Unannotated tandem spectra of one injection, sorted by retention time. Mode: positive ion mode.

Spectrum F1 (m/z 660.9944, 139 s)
strong (>30%): 660.987 649.413 634.990 625.049 624.029 613.799 613.273 602.024 598.924 579.786 574.194 558.828 558.020 483.275 468.715 460.754 440.795 396.748 340.881 263.869 241.828 211.991

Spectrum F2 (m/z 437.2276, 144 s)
strong (>30%): 435.656 412.468 411.885 404.971 394.271 377.815 372.961 367.099 354.958 349.855 345.202 344.974 275.094 261.808 247.117 242.978 221.078 216.921 206.950 165.073 164.900 117.973

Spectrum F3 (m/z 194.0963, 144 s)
strong (>30%): 194.098 135.018
medium (5-30%): 176.060 164.959 151.926 141.945 126.979 124.947 84.929
weak (<5%): 170.940 136.022

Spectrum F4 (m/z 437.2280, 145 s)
strong (>30%): 437.228
medium (5-30%): 435.714 403.912 398.732 391.003 384.920 379.400 372.915 366.897 327.187 322.829 316.811 294.863 290.969 280.964 236.858 223.830 197.008 186.868 182.928 124.971 123.053

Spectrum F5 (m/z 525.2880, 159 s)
strong (>30%): 525.285
medium (5-30%): 518.254 517.088 502.968 486.976 477.782 467.566 454.807 451.884 440.835 437.989 432.858 407.850 394.157 388.820 352.938 346.910 305.907 212.858 204.867 162.035 107.941

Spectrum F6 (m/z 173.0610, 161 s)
strong (>30%): 149.992 131.977
medium (5-30%): 152.985 152.193 149.915 144.057 131.905 131.885 130.987 130.013 121.993 113.036 112.963 107.922 103.981 87.984 87.014 84.927
weak (<5%): 154.939 132.978 132.862

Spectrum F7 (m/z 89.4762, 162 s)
strong (>30%): 86.973
medium (5-30%): 87.471 77.967

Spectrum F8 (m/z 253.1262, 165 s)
strong (>30%): 253.125
medium (5-30%): 249.813 246.904 234.169 229.996 229.964 212.960 212.934 212.063 209.956 195.055 194.994 193.070 186.174 181.061 171.094 152.923 147.894 143.973 122.987 99.052 84.931

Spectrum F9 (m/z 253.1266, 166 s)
strong (>30%): 253.128
medium (5-30%): 236.050 234.922 230.911 227.032 206.018 197.903 195.891 195.081 194.918 179.906 177.897 175.108 172.965 158.903 150.111 139.011 130.880 125.098 123.015 115.007 84.929

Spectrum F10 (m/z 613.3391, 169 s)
strong (>30%): 613.339
medium (5-30%): 574.971 564.022 550.802 542.803 538.782 527.933 506.853 496.957 487.929 485.794 476.938 462.988 446.910 441.190 422.917 417.835 383.108 319.148 307.144 222.867 218.911

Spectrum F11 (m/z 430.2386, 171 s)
strong (>30%): 430.234 216.106
medium (5-30%): 404.440 386.837 384.932 373.023 371.902 355.441 318.861 310.869 261.926 215.848 207.002 161.074 159.041 123.094
weak (<5%): 370.079 368.454 361.779 341.087 308.075 238.894

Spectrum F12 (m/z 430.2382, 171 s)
strong (>30%): 430.239 216.107
medium (5-30%): 424.880 242.123 217.113 159.042 123.091 81.038
weak (<5%): 423.105 406.030 401.977 391.061 389.005 381.354 379.913 347.345 344.028 241.064 221.924 201.076 138.980 122.984

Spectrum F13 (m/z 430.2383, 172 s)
strong (>30%): 430.239 216.106
medium (5-30%): 217.107 159.042 124.094 123.092 115.010
weak (<5%): 393.407 391.752 386.470 366.948 360.221 325.852 309.930 288.913 270.172 160.044 140.047 133.028 115.934 99.957 98.954

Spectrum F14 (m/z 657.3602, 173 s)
strong (>30%): 648.068 622.007 619.867 595.888 591.397 568.085 556.818 504.796 466.384 459.409 428.965 409.832 367.161 361.807 343.145 325.155 303.850 287.822 200.919 193.061 129.076 125.967

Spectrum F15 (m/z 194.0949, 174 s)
strong (>30%): 135.020
medium (5-30%): 158.982 152.030 138.908 137.171 130.979 128.994 125.943 111.978 109.004 94.945

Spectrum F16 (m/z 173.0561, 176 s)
strong (>30%): 149.992 131.979
medium (5-30%): 173.059 149.919 149.002 143.979 143.015 132.973 131.905 130.944 107.952 107.063 87.983 84.929 80.919
weak (<5%): 168.000 167.034 148.980 125.963 112.967 110.984 95.057

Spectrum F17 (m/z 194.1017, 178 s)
strong (>30%): 194.100 135.018
medium (5-30%): 190.981 176.985 170.041 159.928 151.902 150.919 136.024 134.947 130.975 99.959
weak (<5%): 188.946 170.952 170.933 160.099 155.034 148.983 137.123 113.933 108.025 84.927

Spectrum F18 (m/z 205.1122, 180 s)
strong (>30%): 205.112
medium (5-30%): 202.026 187.959 182.056 178.098 176.987 166.080 165.090 160.968 158.974 152.958 152.033 150.856 148.913 123.053 120.991 119.048 113.968 112.961 97.946 84.929

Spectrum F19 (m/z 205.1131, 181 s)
strong (>30%): 205.112
medium (5-30%): 179.041 176.985 164.973 163.916 163.124 163.090 162.896 158.935 151.906 148.989 130.866 112.962 95.998 84.929 80.912
weak (<5%): 178.099

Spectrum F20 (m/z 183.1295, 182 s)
strong (>30%): 159.945 141.936 97.939
medium (5-30%): 183.129 173.986 170.990 167.121 162.049 161.943 161.076 158.976 156.119 140.937 138.937 120.059 119.931 113.937 112.943 101.922 100.909 100.014 81.037

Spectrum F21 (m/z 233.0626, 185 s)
strong (>30%): 233.061
medium (5-30%): 222.084 215.132 214.945 210.940 210.004 208.897 206.948 197.112 191.949 191.003 188.898 188.049 176.926 173.952 161.002 143.974 141.068 120.961 99.956 84.925 80.916

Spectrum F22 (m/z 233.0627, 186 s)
strong (>30%): 233.064
medium (5-30%): 228.937 210.019 207.957 192.996 192.924 192.051 188.121 185.959 179.077 173.036 171.940 162.031 136.993 132.912 130.979 117.971 112.897 109.903 102.942 101.032 80.029

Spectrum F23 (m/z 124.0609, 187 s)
strong (>30%): 124.061
medium (5-30%): 101.990 96.907 92.955 84.927 84.014 81.907

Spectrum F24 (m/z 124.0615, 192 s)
strong (>30%): 124.063 113.938
medium (5-30%): 118.931 105.977

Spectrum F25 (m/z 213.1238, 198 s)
strong (>30%): 213.123 125.960 84.930
medium (5-30%): 198.096 196.924 195.111 180.083 177.067 177.006 172.941 166.967 152.933 145.019 143.972 138.982 130.975 129.027

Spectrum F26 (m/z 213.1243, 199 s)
strong (>30%): 213.124 84.929
medium (5-30%): 197.978 195.106 194.031 192.059 175.972 170.993 168.903 159.097 149.030 143.973 137.035 131.907 130.977 129.020 125.963 124.977 123.079 117.975 111.011 109.035

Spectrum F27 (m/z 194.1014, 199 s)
strong (>30%): 194.098 135.021
medium (5-30%): 176.977 169.953 156.995 152.983 152.006 150.962 140.056 138.982 136.022 133.061 131.007 130.971 101.033 84.930
weak (<5%): 158.892 152.942

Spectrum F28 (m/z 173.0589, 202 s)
strong (>30%): 173.058 149.992 131.978 131.904
medium (5-30%): 157.992 155.951 155.083 151.954 150.924 132.976 130.976 130.919 130.014 129.016 125.959 115.006 113.919 103.979 101.031 87.984 84.929

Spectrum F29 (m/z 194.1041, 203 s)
strong (>30%): 175.053 135.019
medium (5-30%): 183.981 175.016 170.952 136.912 134.050 131.008 123.057 118.895 110.948 89.029

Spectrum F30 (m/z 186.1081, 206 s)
strong (>30%): 163.094
medium (5-30%): 186.108 181.100 170.057 164.037 162.984 158.954 145.905 145.077 145.000 136.062 126.944 125.038 118.939 118.916 116.947 116.929 84.929 78.992 76.980 74.992
weak (<5%): 117.906

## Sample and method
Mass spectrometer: maXis
Run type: blank
Title: 20200205 FecalKit LCMS Evaluation
